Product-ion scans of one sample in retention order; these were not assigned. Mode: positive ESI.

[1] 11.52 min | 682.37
[451.379, 3]|[527.284, 3]|[544.076, 3]|[567.250, 4]|[571.378, 4]|[572.284, 5]|[620.391, 13]|[621.658, 3]|[628.201, 4]|[634.439, 3]|[636.153, 8]|[637.201, 6]|[638.204, 20]|[639.065, 4]|[646.183, 10]|[646.932, 5]|[650.067, 3]|[651.424, 7]|[655.060, 3]|[663.204, 9]|[664.089, 100]|[665.272, 23]|[673.346, 7]

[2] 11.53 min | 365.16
[275.130, 4]|[301.122, 6]|[303.115, 5]|[305.122, 6]|[319.070, 13]|[320.217, 6]|[321.166, 10]|[329.093, 8]|[333.190, 7]|[337.268, 5]|[346.202, 17]|[347.111, 100]|[348.170, 11]

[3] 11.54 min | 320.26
[121.067, 7]|[258.087, 4]|[274.178, 11]|[275.110, 6]|[276.244, 62]|[284.188, 10]|[292.195, 9]|[302.158, 100]|[303.100, 9]|[311.272, 3]

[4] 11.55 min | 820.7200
[412.969, 5]|[419.300, 5]|[432.478, 4]|[527.271, 6]|[555.144, 3]|[592.701, 4]|[619.569, 4]|[654.512, 6]|[673.458, 4]|[692.490, 4]|[720.229, 3]|[736.461, 8]|[741.138, 6]|[747.520, 4]|[748.349, 4]|[750.155, 6]|[756.621, 6]|[758.269, 11]|[759.313, 7]|[760.362, 4]|[766.304, 8]|[775.381, 7]|[776.351, 10]|[777.290, 5]|[782.072, 3]|[784.380, 9]|[785.170, 8]|[786.009, 3]|[787.341, 3]|[788.167, 6]|[793.380, 7]|[794.570, 5]|[802.160, 100]|[803.468, 11]|[807.170, 7]|[811.396, 4]

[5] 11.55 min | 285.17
[135.160, 3]|[150.953, 4]|[168.906, 4]|[194.985, 9]|[207.112, 6]|[225.072, 3]|[228.997, 4]|[239.149, 9]|[240.214, 3]|[241.081, 9]|[243.037, 5]|[249.038, 10]|[252.892, 4]|[256.955, 6]|[267.062, 100]|[267.961, 11]

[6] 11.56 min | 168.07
[96.038, 3]|[97.901, 6]|[108.026, 6]|[108.971, 4]|[110.122, 3]|[122.097, 5]|[124.034, 12]|[125.129, 3]|[125.949, 100]|[127.002, 3]|[136.077, 8]|[137.948, 27]|[139.915, 26]|[149.988, 57]|[150.975, 10]|[152.834, 5]

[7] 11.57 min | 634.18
[412.147, 3]|[449.063, 4]|[483.938, 3]|[506.355, 3]|[518.257, 4]|[571.009, 5]|[572.201, 6]|[574.355, 5]|[580.109, 4]|[581.246, 4]|[587.690, 4]|[588.294, 3]|[589.119, 7]|[590.270, 19]|[597.186, 5]|[598.157, 15]|[599.023, 5]|[601.975, 5]|[615.197, 36]|[616.115, 100]|[617.113, 18]|[624.698, 5]|[625.363, 4]|[625.935, 4]

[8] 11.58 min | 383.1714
[283.152, 7]|[321.218, 9]|[323.086, 5]|[329.253, 3]|[337.151, 13]|[338.246, 4]|[339.218, 16]|[347.088, 12]|[351.045, 3]|[354.995, 4]|[365.120, 100]|[366.064, 10]|[373.804, 4]|[383.166, 8]

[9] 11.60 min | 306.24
[180.122, 100]|[261.104, 4]|[288.138, 19]|[289.107, 5]

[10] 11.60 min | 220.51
[146.026, 3]|[150.987, 3]|[160.100, 4]|[161.054, 5]|[162.044, 8]|[164.027, 4]|[172.108, 3]|[174.064, 15]|[174.939, 19]|[175.964, 8]|[177.010, 9]|[178.051, 21]|[178.952, 16]|[185.120, 5]|[191.041, 3]|[191.970, 21]|[193.085, 15]|[201.999, 100]|[203.013, 65]|[204.110, 6]|[205.133, 3]

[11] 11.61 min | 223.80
[149.150, 6]|[151.072, 3]|[161.016, 7]|[162.996, 23]|[164.068, 10]|[164.890, 11]|[166.177, 6]|[166.987, 4]|[176.991, 17]|[178.078, 10]|[179.036, 8]|[180.116, 8]|[181.064, 15]|[182.008, 6]|[182.905, 7]|[191.086, 3]|[191.946, 4]|[193.029, 3]|[195.137, 14]|[196.030, 5]|[205.062, 100]|[206.015, 61]|[207.126, 7]|[209.192, 3]

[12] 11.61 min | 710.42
[319.155, 4]|[357.320, 7]|[468.397, 3]|[510.071, 4]|[567.147, 3]|[583.716, 4]|[592.783, 9]|[634.141, 4]|[646.898, 3]|[648.321, 6]|[661.107, 4]|[664.136, 6]|[666.153, 21]|[674.130, 28]|[674.790, 4]|[678.190, 6]|[683.856, 3]|[688.032, 4]|[690.925, 3]|[692.185, 100]|[693.204, 21]|[698.146, 4]|[700.920, 10]|[701.933, 4]

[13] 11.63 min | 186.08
[60.005, 3]|[97.968, 4]|[108.899, 4]|[125.936, 30]|[126.984, 15]|[137.933, 7]|[140.056, 10]|[141.916, 10]|[143.996, 31]|[153.980, 8]|[156.041, 7]|[158.088, 9]|[168.010, 100]|[168.911, 8]|[171.123, 5]

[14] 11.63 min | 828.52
[265.185, 4]|[651.566, 4]|[683.177, 5]|[706.323, 6]|[710.415, 6]|[722.951, 4]|[730.322, 3]|[766.541, 8]|[768.508, 5]|[784.200, 13]|[792.184, 7]|[803.454, 4]|[809.489, 5]|[810.292, 64]|[811.261, 100]

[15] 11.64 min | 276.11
[174.100, 3]|[188.129, 4]|[214.090, 4]|[215.103, 7]|[215.953, 12]|[217.052, 3]|[217.744, 4]|[230.025, 16]|[230.886, 9]|[232.026, 20]|[234.066, 8]|[240.072, 4]|[244.054, 7]|[248.069, 12]|[257.078, 8]|[258.086, 100]|[259.053, 13]

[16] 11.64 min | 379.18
[273.227, 3]|[277.045, 3]|[289.214, 4]|[299.161, 5]|[315.169, 8]|[317.175, 5]|[319.053, 7]|[320.139, 3]|[332.991, 14]|[334.098, 8]|[335.250, 8]|[343.127, 21]|[346.968, 7]|[350.907, 3]|[360.316, 23]|[361.112, 100]|[362.116, 16]

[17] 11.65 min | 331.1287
[161.963, 5]|[257.020, 8]|[271.064, 6]|[275.147, 14]|[285.080, 20]|[295.092, 5]|[303.164, 21]|[313.125, 100]|[331.131, 7]

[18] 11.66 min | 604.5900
[307.169, 3]|[418.114, 5]|[515.407, 3]|[532.465, 3]|[542.173, 9]|[543.150, 11]|[544.240, 3]|[551.085, 3]|[555.423, 4]|[559.133, 4]|[560.046, 18]|[561.479, 4]|[562.415, 5]|[568.017, 7]|[568.533, 12]|[569.321, 17]|[572.289, 4]|[573.119, 4]|[582.682, 5]|[586.181, 100]|[587.169, 44]|[588.352, 5]|[594.713, 6]|[595.370, 10]|[596.198, 4]

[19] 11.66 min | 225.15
[99.023, 5]|[109.005, 32]|[120.994, 4]|[123.041, 13]|[146.984, 6]|[149.067, 8]|[151.047, 3]|[155.088, 3]|[164.985, 28]|[167.018, 80]|[169.142, 8]|[179.031, 18]|[181.092, 7]|[183.039, 18]|[184.067, 3]|[189.054, 14]|[197.206, 11]|[207.066, 100]|[208.008, 5]

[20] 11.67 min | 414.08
[145.863, 6]|[186.207, 5]|[193.010, 9]|[268.154, 15]|[269.229, 3]|[286.202, 4]|[307.018, 4]|[335.273, 3]|[336.140, 7]|[351.128, 7]|[354.242, 4]|[364.146, 4]|[367.227, 4]|[368.077, 9]|[369.130, 8]|[370.193, 7]|[377.150, 5]|[378.283, 6]|[379.117, 8]|[382.209, 8]|[392.784, 3]|[395.183, 35]|[396.122, 100]|[397.131, 19]

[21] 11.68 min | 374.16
[215.136, 6]|[232.985, 14]|[311.052, 5]|[314.118, 4]|[317.346, 3]|[321.186, 4]|[328.118, 7]|[329.182, 8]|[330.067, 6]|[331.098, 4]|[338.108, 17]|[339.037, 16]|[346.313, 3]|[355.114, 17]|[356.073, 100]|[357.048, 23]

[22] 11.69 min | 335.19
[273.181, 3]|[275.008, 4]|[281.181, 4]|[289.106, 13]|[291.080, 6]|[293.085, 4]|[299.118, 11]|[303.163, 4]|[317.107, 100]|[318.143, 12]

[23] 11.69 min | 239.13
[122.963, 3]|[124.948, 3]|[152.883, 3]|[177.007, 3]|[179.087, 10]|[180.995, 6]|[183.081, 4]|[193.114, 21]|[195.036, 9]|[197.049, 9]|[202.887, 7]|[211.010, 7]|[221.037, 100]|[221.937, 5]

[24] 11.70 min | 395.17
[331.181, 6]|[333.085, 10]|[335.286, 5]|[340.922, 3]|[348.770, 4]|[349.271, 8]|[350.160, 3]|[351.195, 11]|[359.181, 15]|[363.212, 9]|[376.215, 12]|[377.063, 100]|[378.213, 7]|[386.227, 9]

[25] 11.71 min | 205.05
[81.033, 6]|[93.032, 4]|[94.980, 7]|[108.979, 5]|[110.972, 3]|[113.099, 4]|[119.136, 3]|[125.097, 5]|[134.985, 11]|[136.969, 4]|[143.084, 8]|[144.983, 13]|[146.962, 5]|[149.073, 9]|[156.974, 18]|[158.979, 25]|[160.059, 4]|[160.995, 56]|[161.893, 5]|[163.056, 9]|[168.877, 15]|[176.144, 5]|[176.992, 43]|[187.006, 100]|[187.905, 22]|[190.011, 3]

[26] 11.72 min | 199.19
[71.004, 3]|[71.928, 4]|[81.002, 3]|[82.948, 6]|[83.931, 6]|[93.911, 3]|[95.072, 3]|[96.061, 6]|[96.983, 10]|[97.994, 7]|[98.936, 13]|[99.895, 5]|[107.070, 4]|[108.134, 5]|[110.940, 3]|[111.982, 8]|[114.057, 4]|[121.042, 5]|[129.006, 5]|[135.165, 5]|[136.046, 4]|[139.026, 9]|[140.100, 6]|[149.092, 4]|[153.004, 16]|[154.937, 7]|[157.068, 11]|[158.093, 20]|[163.102, 9]|[166.917, 6]|[167.993, 6]|[170.992, 19]|[180.965, 100]|[182.201, 9]|[184.026, 5]

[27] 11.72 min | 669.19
[452.254, 5]|[470.251, 7]|[505.167, 5]|[589.320, 8]|[597.545, 4]|[606.091, 6]|[607.175, 8]|[614.792, 4]|[616.222, 3]|[622.350, 3]|[623.191, 12]|[624.263, 12]|[625.188, 10]|[629.790, 4]|[632.222, 17]|[632.839, 5]|[633.409, 11]|[634.001, 4]|[637.057, 4]|[641.915, 7]|[649.751, 7]|[650.298, 42]|[651.122, 100]|[652.118, 17]|[653.264, 4]|[660.223, 8]

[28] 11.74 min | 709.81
[363.226, 4]|[473.536, 4]|[486.566, 4]|[489.216, 7]|[517.183, 4]|[532.417, 5]|[558.164, 5]|[562.192, 4]|[564.521, 4]|[575.086, 4]|[576.359, 4]|[586.648, 6]|[611.176, 5]|[629.362, 4]|[630.284, 7]|[636.129, 5]|[645.979, 7]|[647.282, 18]|[647.952, 6]|[655.299, 4]|[663.355, 5]|[665.171, 19]|[665.959, 7]|[666.531, 7]|[671.983, 5]|[673.026, 23]|[673.556, 10]|[674.254, 23]|[677.157, 7]|[678.245, 4]|[682.306, 4]|[689.085, 4]|[691.041, 100]|[692.032, 94]|[692.795, 8]|[701.203, 15]

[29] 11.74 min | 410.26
[248.086, 3]|[320.129, 3]|[330.125, 4]|[339.100, 3]|[347.053, 7]|[348.258, 7]|[350.251, 5]|[364.057, 8]|[365.088, 15]|[366.147, 12]|[367.133, 7]|[374.101, 21]|[375.028, 11]|[378.105, 5]|[379.240, 3]|[382.244, 6]|[390.210, 5]|[392.119, 100]|[393.026, 44]|[401.048, 4]

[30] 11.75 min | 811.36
[256.073, 3]|[437.423, 3]|[493.085, 4]|[554.291, 4]|[605.348, 3]|[607.257, 5]|[677.103, 3]|[678.661, 5]|[683.962, 4]|[731.624, 4]|[739.074, 3]|[740.836, 6]|[756.480, 8]|[765.046, 7]|[765.736, 4]|[767.254, 27]|[768.397, 3]|[775.336, 15]|[776.150, 5]|[781.706, 3]|[793.218, 100]|[794.203, 9]|[802.313, 21]

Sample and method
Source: Spheciospongia vesparium
Instrument: 7T LTQ FT Ultra, Thermo Fisher Scientific
Setting: near-shore hard bottom reef
Method: reverse phase LC, positive ESI, FT-ICR
Treatment: inhalant reef water
Material: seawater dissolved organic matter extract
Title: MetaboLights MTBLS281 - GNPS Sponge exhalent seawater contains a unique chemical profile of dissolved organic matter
